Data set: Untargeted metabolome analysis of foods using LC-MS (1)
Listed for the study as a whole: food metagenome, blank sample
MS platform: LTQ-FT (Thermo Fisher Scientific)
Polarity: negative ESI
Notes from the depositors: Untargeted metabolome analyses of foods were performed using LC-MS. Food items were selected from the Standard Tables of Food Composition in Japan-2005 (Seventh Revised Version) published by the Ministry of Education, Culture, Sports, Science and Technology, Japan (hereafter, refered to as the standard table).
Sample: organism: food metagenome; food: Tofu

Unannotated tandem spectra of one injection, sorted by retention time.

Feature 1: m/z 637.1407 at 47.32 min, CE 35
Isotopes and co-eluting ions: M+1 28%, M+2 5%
| M/Z | Height |
| ----- | ----- |
| 578.114 | 999 |
| 223.053 | 523 |
| 439.969 | 519 |
| 617.491 | 333 |
| 439.193 | 296 |
| 576.731 | 294 |
| 292.316 | 277 |
| 594.434 | 261 |
| 577.403 | 252 |
| 266.022 | 246 |
| 414.015 | 228 |
| 291.007 | 194 |
| 309.055 | 185 |
| 489.433 | 175 |
| 224.166 | 162 |
| 620.340 | 156 |
| 380.031 | 153 |
| 621.378 | 91 |

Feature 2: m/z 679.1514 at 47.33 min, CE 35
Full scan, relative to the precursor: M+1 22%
| M/Z | Height |
| ----- | ----- |
| 335.238 | 999 |
| 269.090 | 767 |
| 634.857 | 689 |
| 619.243 | 337 |
| 661.386 | 309 |
| 647.430 | 220 |
| 273.255 | 185 |
| 655.403 | 146 |
| 317.222 | 143 |
| 575.313 | 130 |
| 651.259 | 76 |
| 534.728 | 74 |
| 660.409 | 63 |
| 592.089 | 59 |
| 229.158 | 48 |
| 591.287 | 48 |
| 605.294 | 46 |
| 573.470 | 42 |

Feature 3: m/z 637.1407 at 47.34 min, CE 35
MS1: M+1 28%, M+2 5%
| M/Z | Height |
| ----- | ----- |
| 618.179 | 999 |
| 620.966 | 489 |
| 440.966 | 471 |
| 477.549 | 459 |
| 578.993 | 447 |
| 414.914 | 324 |
| 264.781 | 299 |
| 491.417 | 260 |
| 223.830 | 250 |
| 603.324 | 237 |
| 549.423 | 224 |
| 309.033 | 215 |
| 223.067 | 193 |
| 593.598 | 189 |
| 589.553 | 181 |
| 462.658 | 173 |
| 369.338 | 147 |
| 455.401 | 131 |

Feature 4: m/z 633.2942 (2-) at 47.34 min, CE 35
| M/Z | Height |
| ----- | ----- |
| 610.476 | 999 |
| 942.381 | 83 |
| 552.261 | 76 |
| 587.449 | 45 |

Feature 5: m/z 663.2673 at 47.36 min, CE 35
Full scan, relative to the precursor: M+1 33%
| M/Z | Height |
| ----- | ----- |
| 631.270 | 999 |
| 587.326 | 685 |
| 645.301 | 107 |
| 569.468 | 77 |
| 613.319 | 62 |

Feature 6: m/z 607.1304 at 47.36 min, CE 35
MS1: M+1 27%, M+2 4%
| M/Z | Height |
| ----- | ----- |
| 546.976 | 999 |
| 408.989 | 533 |
| 412.940 | 308 |
| 193.102 | 223 |
| 265.166 | 150 |
| 197.087 | 145 |
| 589.367 | 79 |
| 261.176 | 75 |
| 308.957 | 72 |
| 563.311 | 57 |
| 365.140 | 52 |
| 503.201 | 50 |
| 545.306 | 42 |

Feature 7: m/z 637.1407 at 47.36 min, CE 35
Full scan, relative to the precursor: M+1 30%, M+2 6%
| M/Z | Height |
| ----- | ----- |
| 578.074 | 999 |
| 440.119 | 507 |
| 223.061 | 357 |
| 413.960 | 301 |
| 439.052 | 280 |
| 224.037 | 194 |
| 577.417 | 190 |
| 265.122 | 150 |
| 372.195 | 123 |
| 412.943 | 107 |
| 309.934 | 105 |
| 309.048 | 104 |
| 197.017 | 87 |
| 617.423 | 85 |
| 432.048 | 79 |
| 206.244 | 77 |
| 238.146 | 75 |
| 533.762 | 71 |

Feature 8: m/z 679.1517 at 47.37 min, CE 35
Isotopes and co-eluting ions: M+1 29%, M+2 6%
| M/Z | Height |
| ----- | ----- |
| 269.124 | 999 |
| 335.178 | 611 |
| 635.231 | 486 |
| 634.461 | 289 |
| 619.354 | 254 |
| 661.241 | 210 |
| 647.370 | 161 |
| 655.449 | 150 |
| 591.296 | 138 |
| 273.124 | 117 |
| 575.377 | 103 |
| 325.095 | 65 |
| 617.143 | 60 |
| 317.150 | 60 |
| 455.227 | 59 |
| 535.571 | 55 |
| 660.267 | 53 |
| 616.311 | 50 |

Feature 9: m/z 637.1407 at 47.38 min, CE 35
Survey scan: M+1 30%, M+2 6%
| M/Z | Height |
| ----- | ----- |
| 578.956 | 999 |
| 440.914 | 439 |
| 617.841 | 387 |
| 608.351 | 344 |
| 413.128 | 336 |
| 440.031 | 285 |
| 438.918 | 235 |
| 223.017 | 234 |
| 415.115 | 226 |
| 265.125 | 185 |
| 477.429 | 171 |
| 577.575 | 164 |
| 595.335 | 164 |
| 267.170 | 157 |
| 309.068 | 157 |
| 197.160 | 153 |
| 290.984 | 152 |
| 310.259 | 142 |

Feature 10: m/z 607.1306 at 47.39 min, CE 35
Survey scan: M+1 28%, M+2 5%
| M/Z | Height |
| ----- | ----- |
| 546.991 | 999 |
| 409.082 | 628 |
| 413.002 | 299 |
| 193.080 | 223 |
| 265.198 | 144 |
| 197.033 | 126 |
| 261.082 | 81 |
| 309.103 | 73 |
| 353.159 | 66 |
| 431.169 | 50 |
| 502.980 | 43 |
| 371.082 | 40 |

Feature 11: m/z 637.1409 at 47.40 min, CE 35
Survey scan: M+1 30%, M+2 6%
| M/Z | Height |
| ----- | ----- |
| 578.047 | 999 |
| 440.015 | 699 |
| 439.093 | 442 |
| 224.160 | 379 |
| 223.111 | 354 |
| 577.064 | 222 |
| 265.015 | 180 |
| 414.123 | 117 |
| 413.162 | 114 |
| 266.139 | 113 |
| 291.359 | 103 |
| 215.879 | 86 |
| 197.053 | 77 |
| 292.279 | 69 |
| 257.284 | 64 |
| 372.007 | 60 |
| 352.931 | 58 |
| 370.878 | 58 |

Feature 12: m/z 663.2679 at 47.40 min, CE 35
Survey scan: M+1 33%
| M/Z | Height |
| ----- | ----- |
| 631.355 | 999 |
| 587.364 | 739 |
| 645.239 | 114 |
| 569.266 | 81 |
| 613.307 | 67 |
| 545.379 | 46 |

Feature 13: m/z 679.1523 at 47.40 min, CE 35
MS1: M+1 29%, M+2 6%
| M/Z | Height |
| ----- | ----- |
| 269.066 | 999 |
| 635.101 | 571 |
| 335.258 | 381 |
| 619.251 | 288 |
| 661.332 | 202 |
| 655.353 | 139 |
| 575.166 | 75 |
| 591.173 | 72 |
| 647.389 | 71 |
| 573.470 | 65 |
| 660.537 | 60 |
| 651.255 | 57 |
| 273.249 | 53 |
| 617.442 | 47 |
| 616.209 | 46 |
| 317.228 | 42 |
| 633.665 | 41 |
| 650.076 | 41 |

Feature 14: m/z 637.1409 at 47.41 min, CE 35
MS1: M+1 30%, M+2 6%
| M/Z | Height |
| ----- | ----- |
| 579.086 | 999 |
| 441.016 | 985 |
| 578.480 | 794 |
| 439.912 | 727 |
| 223.041 | 646 |
| 415.191 | 373 |
| 413.144 | 351 |
| 224.195 | 254 |
| 225.151 | 245 |
| 373.156 | 217 |
| 413.980 | 206 |
| 617.069 | 190 |
| 618.083 | 187 |
| 372.362 | 184 |
| 267.313 | 160 |
| 265.252 | 155 |
| 292.175 | 151 |
| 609.231 | 133 |

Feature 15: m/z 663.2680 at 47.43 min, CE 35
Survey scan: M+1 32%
| M/Z | Height |
| ----- | ----- |
| 631.278 | 999 |
| 587.373 | 741 |
| 645.295 | 97 |
| 569.332 | 84 |
| 335.278 | 65 |
| 613.405 | 58 |
| 545.326 | 54 |

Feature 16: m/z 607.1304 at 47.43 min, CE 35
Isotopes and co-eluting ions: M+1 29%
| M/Z | Height |
| ----- | ----- |
| 547.910 | 999 |
| 549.058 | 374 |
| 409.949 | 367 |
| 414.042 | 310 |
| 409.010 | 270 |
| 193.086 | 232 |
| 493.394 | 221 |
| 546.671 | 203 |
| 590.293 | 195 |
| 413.098 | 176 |
| 410.992 | 148 |
| 564.371 | 125 |
| 415.039 | 110 |
| 266.158 | 106 |
| 196.950 | 93 |
| 308.990 | 90 |
| 194.126 | 88 |
| 591.248 | 83 |

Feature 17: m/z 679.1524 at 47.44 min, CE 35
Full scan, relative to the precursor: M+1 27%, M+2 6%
| M/Z | Height |
| ----- | ----- |
| 335.115 | 999 |
| 619.272 | 537 |
| 661.202 | 391 |
| 620.291 | 297 |
| 662.431 | 250 |
| 647.428 | 139 |
| 652.284 | 138 |
| 273.324 | 135 |
| 637.204 | 124 |
| 635.263 | 103 |
| 636.364 | 103 |
| 317.221 | 98 |
| 630.548 | 85 |
| 336.227 | 81 |
| 269.123 | 79 |
| 517.121 | 76 |
| 593.262 | 76 |
| 587.440 | 74 |

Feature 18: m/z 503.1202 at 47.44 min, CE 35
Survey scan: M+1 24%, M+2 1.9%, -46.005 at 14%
| M/Z | Height |
| ----- | ----- |
| 457.209 | 999 |
| 253.116 | 847 |
| 459.198 | 471 |
| 443.298 | 80 |
| 461.311 | 52 |

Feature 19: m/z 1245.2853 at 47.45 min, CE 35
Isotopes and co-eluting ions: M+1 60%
| M/Z | Height |
| ----- | ----- |
| 1224.560 | 999 |
| 1226.476 | 577 |
| 1201.624 | 477 |
| 957.779 | 444 |
| 803.034 | 443 |
| 934.457 | 361 |
| 659.395 | 342 |
| 872.509 | 320 |
| 490.174 | 310 |
| 879.578 | 295 |
| 1120.456 | 285 |
| 1144.842 | 257 |
| 836.359 | 242 |
| 649.236 | 236 |
| 1225.667 | 219 |
| 1115.404 | 218 |
| 873.388 | 205 |
| 1041.475 | 173 |

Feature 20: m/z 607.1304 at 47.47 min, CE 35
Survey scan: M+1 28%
| M/Z | Height |
| ----- | ----- |
| 546.940 | 999 |
| 409.028 | 644 |
| 412.989 | 363 |
| 193.042 | 195 |
| 265.158 | 130 |
| 197.157 | 111 |
| 261.186 | 97 |
| 308.994 | 65 |
| 369.008 | 48 |
| 431.031 | 46 |
| 215.031 | 46 |
| 364.949 | 42 |
| 353.140 | 40 |

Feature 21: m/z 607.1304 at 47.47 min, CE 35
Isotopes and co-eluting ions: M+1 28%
| M/Z | Height |
| ----- | ----- |
| 548.060 | 999 |
| 409.012 | 432 |
| 410.013 | 395 |
| 414.048 | 296 |
| 549.084 | 269 |
| 193.059 | 214 |
| 413.111 | 203 |
| 196.969 | 178 |
| 265.204 | 173 |
| 546.490 | 140 |
| 493.464 | 139 |
| 194.127 | 136 |
| 547.418 | 125 |
| 266.094 | 120 |
| 309.081 | 92 |
| 262.141 | 91 |
| 411.112 | 80 |
| 310.155 | 75 |

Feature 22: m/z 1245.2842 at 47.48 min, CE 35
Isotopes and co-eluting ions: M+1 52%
| M/Z | Height |
| ----- | ----- |
| 1222.937 | 999 |
| 1208.735 | 777 |
| 957.382 | 667 |
| 1212.590 | 573 |
| 1200.526 | 395 |
| 1053.391 | 359 |
| 1227.136 | 330 |
| 936.742 | 328 |
| 474.435 | 265 |
| 1120.793 | 256 |
| 1081.551 | 251 |
| 1149.065 | 241 |
| 888.549 | 227 |
| 872.764 | 215 |
| 1142.096 | 195 |
| 445.198 | 194 |
| 859.325 | 164 |
| 1221.777 | 163 |

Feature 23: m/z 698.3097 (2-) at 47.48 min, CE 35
| M/Z | Height |
| ----- | ----- |
| 675.257 | 999 |
| 653.449 | 559 |
| 679.416 | 540 |
| 674.236 | 523 |
| 654.316 | 476 |
| 593.979 | 461 |
| 617.724 | 420 |
| 680.051 | 408 |
| 482.117 | 370 |
| 676.040 | 307 |
| 483.055 | 307 |
| 345.109 | 259 |
| 348.905 | 206 |
| 284.972 | 202 |
| 1351.495 | 190 |
| 638.086 | 163 |
| 503.994 | 148 |
| 1198.493 | 140 |

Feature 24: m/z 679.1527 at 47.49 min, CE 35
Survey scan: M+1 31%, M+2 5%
| M/Z | Height |
| ----- | ----- |
| 619.209 | 999 |
| 335.222 | 842 |
| 661.278 | 455 |
| 620.293 | 325 |
| 635.011 | 288 |
| 662.331 | 243 |
| 336.199 | 129 |
| 325.150 | 127 |
| 647.344 | 124 |
| 273.096 | 117 |
| 592.158 | 112 |
| 268.982 | 98 |
| 577.365 | 95 |
| 585.244 | 87 |
| 652.064 | 78 |
| 636.631 | 76 |
| 635.808 | 73 |
| 317.145 | 70 |

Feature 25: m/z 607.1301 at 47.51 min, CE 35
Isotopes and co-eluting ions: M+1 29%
| M/Z | Height |
| ----- | ----- |
| 546.932 | 999 |
| 408.998 | 649 |
| 412.983 | 359 |
| 193.106 | 188 |
| 196.985 | 132 |
| 265.106 | 112 |
| 261.056 | 80 |
| 309.043 | 78 |
| 353.069 | 68 |
| 502.989 | 43 |
| 365.063 | 40 |

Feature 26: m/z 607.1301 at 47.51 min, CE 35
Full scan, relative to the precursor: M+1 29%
| M/Z | Height |
| ----- | ----- |
| 549.195 | 999 |
| 548.447 | 653 |
| 493.506 | 510 |
| 411.108 | 491 |
| 590.310 | 458 |
| 415.091 | 430 |
| 547.563 | 426 |
| 409.062 | 379 |
| 409.922 | 285 |
| 413.814 | 217 |
| 412.812 | 181 |
| 465.477 | 165 |
| 432.336 | 149 |
| 193.076 | 134 |
| 197.042 | 125 |
| 396.973 | 122 |
| 352.976 | 120 |
| 263.242 | 116 |

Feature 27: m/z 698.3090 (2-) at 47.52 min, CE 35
| M/Z | Height |
| ----- | ----- |
| 675.691 | 999 |
| 674.762 | 926 |
| 680.125 | 915 |
| 349.017 | 910 |
| 482.119 | 875 |
| 483.145 | 850 |
| 654.208 | 841 |
| 345.114 | 739 |
| 679.390 | 674 |
| 638.017 | 628 |
| 1351.471 | 619 |
| 617.634 | 599 |
| 653.509 | 543 |
| 667.456 | 410 |
| 594.085 | 396 |
| 676.527 | 393 |
| 499.960 | 389 |
| 504.038 | 355 |

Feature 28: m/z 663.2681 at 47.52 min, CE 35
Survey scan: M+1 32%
| M/Z | Height |
| ----- | ----- |
| 631.268 | 999 |
| 587.333 | 639 |
| 632.281 | 589 |
| 588.386 | 418 |
| 335.235 | 138 |
| 645.260 | 76 |
| 569.354 | 60 |
| 570.336 | 47 |
| 613.263 | 45 |

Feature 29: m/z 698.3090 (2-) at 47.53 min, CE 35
| M/Z | Height |
| ----- | ----- |
| 675.198 | 999 |
| 679.972 | 451 |
| 654.304 | 446 |
| 593.907 | 415 |
| 482.017 | 394 |
| 483.183 | 340 |
| 676.072 | 259 |
| 653.367 | 247 |
| 638.173 | 230 |
| 345.033 | 216 |
| 680.923 | 216 |
| 349.115 | 190 |
| 503.016 | 168 |
| 639.227 | 140 |
| 660.261 | 140 |
| 677.563 | 139 |
| 300.988 | 129 |
| 370.173 | 116 |

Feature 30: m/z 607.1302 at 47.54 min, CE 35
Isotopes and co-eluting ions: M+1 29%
| M/Z | Height |
| ----- | ----- |
| 547.041 | 999 |
| 408.997 | 643 |
| 413.062 | 374 |
| 193.043 | 191 |
| 265.112 | 142 |
| 197.131 | 117 |
| 261.112 | 95 |
| 309.016 | 89 |
| 353.165 | 58 |
| 365.019 | 50 |
| 237.131 | 40 |
